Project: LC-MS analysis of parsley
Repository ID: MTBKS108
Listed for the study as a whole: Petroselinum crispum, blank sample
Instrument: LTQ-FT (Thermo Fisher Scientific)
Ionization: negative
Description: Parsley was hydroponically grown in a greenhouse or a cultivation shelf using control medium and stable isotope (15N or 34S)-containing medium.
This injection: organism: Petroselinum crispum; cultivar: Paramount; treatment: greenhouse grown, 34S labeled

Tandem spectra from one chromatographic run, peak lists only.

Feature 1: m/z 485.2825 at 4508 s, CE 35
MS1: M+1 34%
280.1544|50;
421.3726|47;
422.3055|11;
427.2656|8;
428.3491|28;
429.2915|31;
455.3210|7;
469.2976|100;
470.3101|67;
471.4147|9

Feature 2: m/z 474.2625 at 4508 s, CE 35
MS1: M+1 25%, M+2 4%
196.0970|3;
213.9998|2;
233.2852|1;
277.2483|100;
431.3009|1

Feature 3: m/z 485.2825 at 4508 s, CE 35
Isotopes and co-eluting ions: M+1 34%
280.1540|32;
281.3186|21;
421.4027|20;
422.3667|40;
428.2549|13;
429.2760|38;
430.3715|31;
469.3081|42;
470.3178|100;
471.3510|44

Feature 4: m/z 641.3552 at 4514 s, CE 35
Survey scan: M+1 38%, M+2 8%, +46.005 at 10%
211.2012|5;
387.2987|4;
429.2156|2;
447.2346|3;
597.3295|2;
623.4008|100

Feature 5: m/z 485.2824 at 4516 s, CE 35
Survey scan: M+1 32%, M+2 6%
280.1731|35;
281.1921|19;
421.4576|14;
422.4120|43;
428.2445|10;
429.2641|35;
430.3470|27;
469.4077|23;
470.3696|100;
471.3568|44

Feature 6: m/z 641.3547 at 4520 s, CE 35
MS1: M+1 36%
211.1315|5;
387.2999|4;
429.2919|2;
447.2185|3;
597.2759|3;
623.4214|100

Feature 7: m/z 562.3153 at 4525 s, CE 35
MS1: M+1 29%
269.1348|2;
277.2707|2;
502.2302|100

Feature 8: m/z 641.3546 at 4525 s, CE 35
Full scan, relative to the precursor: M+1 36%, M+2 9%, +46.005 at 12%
211.1291|3;
387.3685|1;
405.3270|1;
447.2936|2;
597.2005|2;
623.3842|100

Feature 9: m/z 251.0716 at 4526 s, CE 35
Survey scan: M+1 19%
149.0544|20;
179.2085|14;
194.1874|23;
206.1475|18;
207.1409|90;
208.1400|46;
209.0960|30;
222.0965|82;
223.2086|100;
233.0400|14

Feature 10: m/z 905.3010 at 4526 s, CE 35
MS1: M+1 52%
353.2403|5;
603.2294|2;
674.9529|4;
693.3492|2;
729.3764|2;
769.2714|3;
857.1065|2;
875.2494|57;
885.9173|4;
887.1556|100

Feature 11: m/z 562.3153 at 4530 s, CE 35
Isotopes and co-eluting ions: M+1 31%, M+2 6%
269.2461|1;
277.3628|2;
502.2867|100

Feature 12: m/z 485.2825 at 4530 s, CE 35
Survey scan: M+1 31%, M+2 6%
280.1230|45;
413.3172|7;
421.4189|46;
422.4144|11;
428.2600|26;
429.2798|38;
430.3585|6;
469.3110|100;
470.2922|59;
471.2999|9

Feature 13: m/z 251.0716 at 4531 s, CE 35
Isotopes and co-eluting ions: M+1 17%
146.1266|9;
179.2074|6;
206.1079|16;
207.1848|92;
208.1818|44;
209.1823|9;
222.0578|56;
223.1100|100

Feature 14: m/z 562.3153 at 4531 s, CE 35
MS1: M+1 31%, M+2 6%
269.1300|30;
311.1210|1;
431.1740|6;
443.2087|1;
502.2916|100;
503.3515|53

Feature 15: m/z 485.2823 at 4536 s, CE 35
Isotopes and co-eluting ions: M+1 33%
280.1805|43;
413.3546|6;
421.4101|42;
428.2731|22;
429.2883|32;
430.3371|7;
455.3075|8;
469.3232|100;
470.3214|66;
471.4514|9

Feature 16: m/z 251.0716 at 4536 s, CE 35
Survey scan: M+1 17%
149.0496|45;
179.0837|24;
194.2374|34;
206.1132|29;
207.2320|99;
208.1005|56;
209.0782|79;
222.1927|57;
223.1839|100;
233.1655|25

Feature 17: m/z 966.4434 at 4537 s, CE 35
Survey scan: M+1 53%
392.2735|11;
804.4587|11;
822.5081|12;
840.5929|11;
847.4155|12;
878.9145|9;
879.5489|29;
904.3755|54;
922.3837|78;
948.3665|100

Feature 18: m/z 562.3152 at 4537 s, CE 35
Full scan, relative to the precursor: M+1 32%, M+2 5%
269.1384|35;
277.2916|2;
311.1731|1;
431.1769|4;
443.2750|1;
502.2779|100;
503.3730|48

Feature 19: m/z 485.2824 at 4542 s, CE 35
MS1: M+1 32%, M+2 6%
280.1397|50;
413.2599|7;
421.3968|45;
422.4109|11;
428.2721|24;
429.2649|33;
455.3797|6;
469.3090|100;
470.3041|59;
471.3875|8

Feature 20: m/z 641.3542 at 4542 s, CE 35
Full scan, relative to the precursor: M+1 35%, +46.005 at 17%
211.1600|3;
212.1546|3;
387.4310|2;
388.2538|2;
429.3251|2;
447.1184|1;
448.2633|3;
598.3014|3;
624.4328|100

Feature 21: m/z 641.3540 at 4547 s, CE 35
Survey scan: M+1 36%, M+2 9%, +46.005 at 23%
211.1526|5;
387.3386|3;
405.3384|1;
429.2712|1;
447.3052|3;
597.3941|2;
623.3718|100

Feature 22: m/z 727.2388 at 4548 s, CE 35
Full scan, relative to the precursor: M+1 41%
353.2329|11;
371.1954|11;
395.2353|14;
501.1949|100;
515.2430|10;
519.2626|24;
537.3246|10;
551.1773|98;
683.3972|12;
709.2673|10

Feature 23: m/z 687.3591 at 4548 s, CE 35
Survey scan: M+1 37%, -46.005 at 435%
249.1555|61;
279.2903|69;
280.2804|35;
295.3434|22;
485.1772|100;
641.5302|34;
643.0511|23;
655.3408|22;
669.3192|22;
678.6790|22

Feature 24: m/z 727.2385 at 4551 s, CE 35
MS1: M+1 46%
353.2195|12;
371.2474|13;
395.2017|18;
501.2729|99;
515.1321|12;
519.1733|24;
533.1943|16;
537.2613|12;
551.1388|100;
709.2958|16

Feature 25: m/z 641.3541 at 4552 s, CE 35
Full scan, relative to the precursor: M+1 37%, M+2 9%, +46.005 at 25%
211.1289|4;
387.4308|3;
429.1963|1;
447.2669|2;
597.4160|2;
623.3597|100

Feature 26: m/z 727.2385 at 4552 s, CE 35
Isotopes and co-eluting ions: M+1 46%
371.1915|14;
395.1230|17;
501.1780|100;
502.1908|31;
519.2495|22;
537.3000|14;
551.2001|91;
552.2089|23;
683.2128|12;
709.1212|13

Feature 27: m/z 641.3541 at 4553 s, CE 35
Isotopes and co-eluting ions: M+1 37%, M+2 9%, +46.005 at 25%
211.2399|4;
212.1348|2;
430.3911|1;
447.1562|1;
448.1710|3;
598.3842|2;
624.4193|100

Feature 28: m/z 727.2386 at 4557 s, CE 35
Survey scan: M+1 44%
353.1762|14;
395.2722|12;
501.2221|97;
515.2438|10;
519.3052|21;
533.2554|14;
537.2261|10;
551.2364|100;
683.2148|11;
709.2555|13

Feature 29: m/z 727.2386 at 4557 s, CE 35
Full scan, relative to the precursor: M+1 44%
371.1421|11;
395.2166|14;
501.2278|100;
502.1685|26;
519.2171|19;
537.1824|13;
551.2281|81;
552.1577|15;
683.2750|13;
709.1606|12

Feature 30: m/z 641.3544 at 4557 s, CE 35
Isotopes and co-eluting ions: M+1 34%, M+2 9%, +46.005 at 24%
211.2071|4;
387.4121|2;
429.2958|2;
447.2923|3;
597.3716|2;
623.3630|100
